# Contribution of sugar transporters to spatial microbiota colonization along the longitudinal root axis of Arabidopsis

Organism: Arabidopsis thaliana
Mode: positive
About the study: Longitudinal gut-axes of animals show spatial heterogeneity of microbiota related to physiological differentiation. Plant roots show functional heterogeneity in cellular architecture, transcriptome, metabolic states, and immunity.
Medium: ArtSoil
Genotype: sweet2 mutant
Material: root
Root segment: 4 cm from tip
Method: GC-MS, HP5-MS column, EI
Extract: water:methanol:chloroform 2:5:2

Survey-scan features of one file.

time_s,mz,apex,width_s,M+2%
1094,503.1,2.3e3,2,-
1094,189.0,1.3e3,3,-
1095,331.1,5.1e3,2,-
1095,205.0,3.8e3,3,-
1095,305.1,1.8e3,2,-
1095,84.0,1.7e3,3,-
1095,206.0,1.2e3,4,-
1095,217.1,8.1e3,2,14
1095,204.0,2.7e3,3,-
1095,307.1,2.7e3,2,23
1095,259.1,2.3e3,2,15
1095,319.1,2.2e3,2,-
1095,332.1,1.9e3,3,-
1095,421.2,1.9e3,2,27
1095,114.0,1.2e3,2,-
1095,262.0,1.9e3,2,-
1102,117.0,4.9e3,2,-
1102,132.0,2.9e3,2,-
1102,145.0,1.9e3,2,-
1102,369.3,3.1e3,2,9
1102,129.0,2.6e3,2,-
1102,218.1,2.2e3,2,-
1105,307.1,1.7e3,2,20
1105,262.1,1.2e3,2,-
1105,319.1,1.6e3,2,19
1109,182.0,1.6e3,2,-
1111,169.0,1.2e3,2,-
1111,197.0,2.4e3,2,-
1113,305.1,1.6e3,1,-
1113,299.1,8.0e3,2,15
1113,315.1,7.2e3,2,22
1113,387.1,3.5e3,2,-
1113,389.1,2.3e3,2,-
1113,343.0,1.3e3,2,-
1113,318.1,1.0e4,2,15
1113,217.1,5.1e3,10,-
1113,332.0,1.2e3,3,-
1116,91.0,2.2e3,3,-
1116,168.9,1.2e3,2,-
1116,245.0,1.6e3,2,-
1118,295.1,3.0e3,2,25
1118,369.1,1.9e3,2,30
1118,221.0,6.2e3,2,15
1118,361.1,1.2e3,2,-
1119,204.1,4.3e3,2,-
1123,201.0,1.4e3,2,-
1126,245.0,1.3e3,2,-
1126,360.1,2.6e3,2,22
1126,520.2,1.3e3,2,-
1126,430.2,2.8e3,2,-
1126,205.0,2.4e3,2,-
1131,211.0,1.2e3,3,-
1133,165.1,4.7e3,2,-
1136,211.1,1.3e3,2,-
1137,206.0,1.2e3,3,-
1137,204.1,7.3e3,2,-
1137,361.1,3.5e3,2,19
1137,205.0,2.4e3,2,-
1142,143.0,1.8e3,3,-
1142,273.1,5.5e3,2,13
1142,363.2,4.4e3,2,20
1142,157.0,2.2e3,2,-
1142,155.0,2.2e3,2,-
1142,257.0,1.7e3,2,-
1142,130.0,2.8e3,3,-
1142,231.1,2.6e3,2,-
1142,189.0,2.2e3,3,-
1142,245.1,2.2e3,2,-
1142,183.0,2.0e3,1,-
1142,383.3,1.5e3,2,-
1142,247.0,1.2e3,2,-
1142,229.0,1.2e3,2,-
1142,319.1,2.4e3,2,-
1142,159.0,1.3e3,2,-
1144,117.0,6.5e3,4,-
1144,116.0,2.9e3,2,-
1144,161.0,2.2e3,2,-
1144,101.0,1.7e3,6,-
1146,217.1,8.5e3,2,-
1146,172.0,5.1e3,2,-
1146,129.0,3.3e3,3,-
1146,169.0,2.8e3,2,-
1146,243.1,2.8e3,2,-
1146,218.1,2.6e3,3,-
1146,84.0,2.2e3,2,-
1146,200.0,2.2e3,2,-
1146,100.0,1.7e3,2,-
1146,245.0,1.2e3,2,-
1146,361.2,9.0e3,2,18
1146,271.0,2.6e3,2,-
1146,156.0,1.7e3,3,-
1146,289.1,1.4e3,2,-
1146,319.1,1.4e3,2,-
1146,82.0,1.3e3,3,-
1146,173.0,1.2e3,2,-
1147,504.1,1.2e3,2,-
1147,355.1,9.4e3,2,-
1147,429.1,4.4e3,2,-
1147,357.1,2.8e3,2,13
1147,503.1,2.0e3,2,-
1147,431.1,1.5e3,2,29
1148,221.1,7.7e3,2,19
1148,356.0,3.9e3,2,-
1148,295.0,2.9e3,2,-
1148,341.0,2.5e3,3,-
1148,327.0,1.9e3,35,-
1155,217.1,5.5e3,2,-
1155,205.0,2.1e3,2,-
1155,204.1,4.9e3,2,-
1156,175.0,1.4e3,2,-
1159,91.0,2.2e3,3,-
1159,129.0,3.0e3,3,-
1159,206.0,1.6e3,2,-
1159,202.9,1.4e3,2,-
1160,239.1,1.4e3,2,-
1160,115.9,1.4e3,3,-
1160,83.0,1.3e3,3,-
1160,371.3,5.6e3,2,11
1160,71.0,2.2e3,3,-
1160,101.0,1.8e3,2,-
1167,361.1,1.7e3,2,-
1170,221.1,5.6e3,2,15
1170,295.0,2.5e3,2,27
1170,232.1,1.9e3,2,-
1171,186.0,8.6e3,2,10
1171,246.1,2.5e3,1,18
1171,355.1,2.0e3,3,-
1171,369.1,1.7e3,2,-
1171,218.1,3.6e3,2,-
1171,128.0,1.6e3,2,-
1171,219.0,1.3e3,2,-
1175,117.0,4.9e3,3,-
1175,132.0,3.0e3,2,-
1175,129.0,2.5e3,2,-
1175,145.0,2.1e3,2,-
1175,397.3,2.2e3,2,-
1175,96.9,2.0e3,33,-
1180,204.0,4.0e3,2,-
1186,129.0,4.6e3,3,-
1197,88.0,1.7e3,3,-
1197,215.0,7.6e3,2,-
1197,183.0,5.0e3,2,-
1197,89.0,4.3e3,2,-
1197,317.1,3.7e3,2,-
1197,109.0,3.5e3,2,-
1197,102.0,3.4e3,2,-
1197,181.0,2.4e3,2,-
1197,270.1,2.1e3,3,-
1197,289.1,2.1e3,2,-
1197,304.1,1.7e3,2,-
1197,202.0,1.6e3,2,-
1197,128.0,1.6e3,2,-
1197,373.1,1.2e3,2,-
1197,155.1,1.1e4,2,-
1197,305.1,1.1e4,2,-
1197,259.1,1.0e4,2,15
1197,203.1,9.5e3,2,-
1197,291.1,7.9e3,2,-
1197,321.1,7.5e3,2,11
1197,345.1,6.4e3,2,-
1197,206.1,6.2e3,2,-
1197,450.2,5.7e3,2,-
1197,247.1,5.6e3,2,-
1197,233.1,5.4e3,2,-
1197,81.0,5.4e3,2,-
1197,306.1,5.3e3,2,-
1197,232.1,5.3e3,2,-
1197,241.1,5.1e3,2,-
1197,101.0,5.0e3,2,-
1197,246.1,4.7e3,2,-
1197,163.0,4.6e3,2,-
1197,341.0,4.5e3,2,-
1197,293.1,4.4e3,2,-
1197,113.0,4.2e3,2,-
1197,145.0,4.1e3,2,-
1197,115.0,4.1e3,2,-
1197,227.1,3.9e3,2,-
1197,142.0,3.8e3,2,-
1197,431.1,3.5e3,2,-
1197,141.0,3.5e3,2,-
1197,255.0,3.4e3,2,-
1197,199.0,3.4e3,2,-
1197,346.1,3.3e3,2,-
1197,265.0,3.2e3,3,-
1197,175.0,3.2e3,2,-
1197,156.0,3.0e3,2,-
1197,303.1,2.7e3,2,-
1197,153.0,2.6e3,2,-
1197,201.1,2.5e3,2,-
1197,139.0,2.5e3,1,-
1197,97.0,2.5e3,3,-
1197,185.0,2.4e3,2,-
1197,161.0,2.3e3,2,-
1197,369.1,2.2e3,2,-
1197,318.1,2.2e3,2,-
1197,415.0,1.9e3,2,-
1197,187.0,1.9e3,2,-
1197,343.0,1.9e3,2,-
1197,99.0,1.8e3,3,-
1197,279.0,1.8e3,2,-
1197,342.0,1.8e3,2,-
1197,263.0,1.6e3,3,-
1197,400.9,1.5e3,2,-
1197,256.0,1.5e3,2,-
1197,167.0,1.5e3,2,-
1197,464.2,1.4e3,2,-
1197,359.0,1.4e3,2,-
1197,335.0,1.4e3,2,-
1197,176.0,1.4e3,3,-
1197,228.0,1.3e3,2,-
1197,277.0,1.3e3,2,-
1197,370.1,1.3e3,1,-
1197,308.0,1.2e3,2,-
1197,377.1,1.2e3,2,-
1198,347.1,5.8e3,2,28
1198,295.1,5.0e3,2,20
1198,116.0,3.6e3,2,-
1198,435.2,3.3e3,1,-
1198,292.1,3.2e3,2,-
1198,173.0,3.0e3,3,-
1198,307.1,2.8e3,2,-
1198,87.0,2.5e3,3,-
1198,242.1,2.4e3,2,-
1198,234.1,2.0e3,2,-
1198,463.1,1.6e3,2,-
1198,154.0,1.4e3,2,-
1198,433.1,1.2e3,2,-
1198,374.1,1.2e3,2,-
1198,503.1,2.6e3,2,-
1198,504.1,1.4e3,2,-
1198,275.0,1.4e3,2,-
1198,324.9,1.3e3,2,-
1199,197.0,5.5e3,2,-
1200,284.0,2.3e3,2,-
1201,201.1,6.3e3,2,-
1201,145.0,4.0e3,2,-
1201,85.1,3.3e3,2,-
1201,109.0,2.0e3,2,-
1201,172.0,1.7e3,1,-
1201,123.0,1.4e3,2,-
1201,246.1,1.4e3,2,-
1201,469.3,1.4e3,2,-
1201,329.2,4.2e3,2,-
1201,71.1,4.1e3,2,-
1201,83.0,4.1e3,2,-
1201,213.1,3.9e3,2,-
1201,111.1,3.8e3,2,-
1201,95.0,2.9e3,2,-
1201,247.1,2.6e3,2,-
1201,159.0,2.6e3,2,-
1201,70.0,2.5e3,2,-
1201,139.0,2.4e3,1,-
1201,82.0,2.3e3,2,-
1201,84.0,2.3e3,2,-
1201,112.0,2.3e3,2,-
1201,99.0,1.7e3,2,-
1201,297.2,1.5e3,2,-
1201,185.0,1.3e3,2,-
1201,313.2,4.5e3,2,-
1201,98.0,2.8e3,2,-
1201,156.0,2.2e3,2,-
1206,329.2,6.9e3,2,-
1206,97.0,6.3e3,3,-
1206,213.1,5.4e3,2,-
1206,145.1,4.9e3,2,-
1206,98.0,4.4e3,2,-
1206,91.0,3.0e3,3,-
1206,82.0,2.9e3,2,-
1206,138.0,1.3e3,2,-
1206,313.2,8.7e3,2,14
1206,159.0,4.5e3,2,-
1206,85.1,4.2e3,3,-
1206,70.1,3.6e3,2,-
1206,247.1,3.6e3,2,-
1206,113.1,3.5e3,2,-
1206,231.1,3.2e3,2,-
1206,84.0,3.1e3,2,-
1206,229.1,3.0e3,2,-
1206,139.1,3.0e3,2,-
1206,215.1,2.8e3,2,-
1206,469.4,2.6e3,2,-
1206,246.1,2.4e3,2,-
1206,228.1,2.1e3,2,-
1206,123.0,2.0e3,2,-
1206,170.1,1.7e3,2,-
1206,110.0,1.4e3,2,-
1206,328.0,1.4e3,3,-
1206,257.0,1.4e3,3,-
1206,128.0,1.4e3,3,-
1206,129.0,9.6e3,2,-
1206,117.0,8.6e3,3,-
1206,83.1,6.7e3,2,-
1206,71.1,6.5e3,2,-
1206,132.0,5.6e3,2,-
1206,112.1,3.7e3,2,-
1206,109.0,3.4e3,2,-
1206,81.0,3.4e3,3,-
1206,297.2,2.4e3,2,-
1206,171.0,2.1e3,2,-
1206,146.0,1.8e3,3,-
1206,125.0,1.5e3,3,-
1206,154.1,1.5e3,3,-
1206,155.0,1.3e3,4,-
1206,140.0,1.2e3,2,-
1206,319.0,1.2e3,2,-
1206,111.1,8.1e3,2,-
1206,95.0,4.4e3,2,-
1206,143.0,4.2e3,2,-
1206,157.0,4.0e3,2,-
1206,169.1,3.7e3,2,-
1206,99.0,3.1e3,2,-
1206,130.0,2.6e3,2,-
1206,172.0,2.6e3,2,-
1206,67.0,2.5e3,4,-
1206,72.0,2.3e3,3,-
1206,421.1,2.1e3,1,23
1206,386.3,2.1e3,2,-
1206,243.0,1.8e3,2,-
1206,230.0,1.3e3,2,-
1206,238.1,1.3e3,2,-
1207,185.1,5.3e3,2,16
1207,361.2,4.9e3,2,-
1207,218.1,3.7e3,2,-
1207,156.0,3.6e3,2,-
1207,173.1,3.0e3,2,-
1207,219.1,1.9e3,2,-
1207,116.0,1.8e3,3,-
1207,68.0,1.6e3,2,-
1207,92.9,1.3e3,3,-
1207,121.0,1.2e3,3,-
1207,367.3,2.3e3,2,-
1207,271.0,1.7e3,2,-
1207,296.2,1.8e3,2,-
1217,81.1,1.4e3,2,-
1217,97.0,2.2e3,3,-
1220,295.1,2.6e3,2,26
1220,221.0,5.8e3,2,-
1220,369.1,1.6e3,2,-
1221,173.0,1.2e3,2,-
1227,399.3,2.3e3,2,-
1231,242.0,2.3e3,2,-
1231,361.1,2.3e3,2,18
1231,314.1,1.9e3,2,-
1232,348.1,1.9e3,2,24
1232,259.0,1.4e3,2,-
1234,157.0,1.9e3,5,-
1234,130.0,1.3e3,2,-
1234,82.0,2.8e3,2,-
1234,202.0,2.5e3,4,-
1234,83.1,7.4e3,2,-
1234,113.1,6.7e3,2,-
1234,84.1,5.3e3,2,-
1234,98.0,4.9e3,2,-
1234,143.1,3.8e3,2,-
1234,139.1,3.7e3,2,24
1234,203.1,3.3e3,2,-
1234,297.2,3.0e3,2,-
1234,166.0,2.8e3,2,-
1234,125.0,2.6e3,2,-
1234,158.1,2.4e3,2,-
1234,111.0,1.9e3,3,-
1234,101.0,1.9e3,3,-
1234,184.1,1.8e3,1,-
1234,138.0,1.4e3,2,-
1234,167.0,1.3e3,2,-
1234,136.9,1.2e3,2,-
1235,72.0,2.3e3,3,-
1235,169.1,2.0e3,2,-
1235,121.0,1.9e3,2,-
1235,315.1,1.9e3,2,23
1235,361.2,9.6e3,2,18
1235,161.0,2.5e3,2,-
1235,99.0,1.2e3,3,-
1235,117.0,6.7e3,2,-
1235,116.0,2.3e3,2,-
1235,271.0,1.9e3,2,-
1235,243.0,1.6e3,2,-
1239,195.0,1.6e3,20,-
1239,245.0,1.2e3,2,-
1240,305.0,1.3e3,2,-
1240,169.0,2.2e3,2,-
1240,271.1,2.1e3,2,20
1240,206.0,2.1e3,4,-
1240,189.0,1.9e3,3,-
1240,494.2,1.5e3,1,30
1240,160.0,1.2e3,2,-
1240,231.0,1.2e3,2,-
1240,319.1,1.2e3,3,-
1240,217.1,9.6e3,2,-
1240,205.0,4.1e3,2,-
1240,218.0,3.3e3,2,-
1240,243.0,1.8e3,2,-
1240,219.0,1.7e3,2,-
1240,333.1,1.6e3,2,-
1243,361.1,4.0e3,2,-
1243,129.0,3.8e3,2,-
1243,117.0,6.6e3,2,-
1243,132.0,3.7e3,2,-
1243,145.0,2.8e3,2,-
1243,425.3,3.0e3,2,-
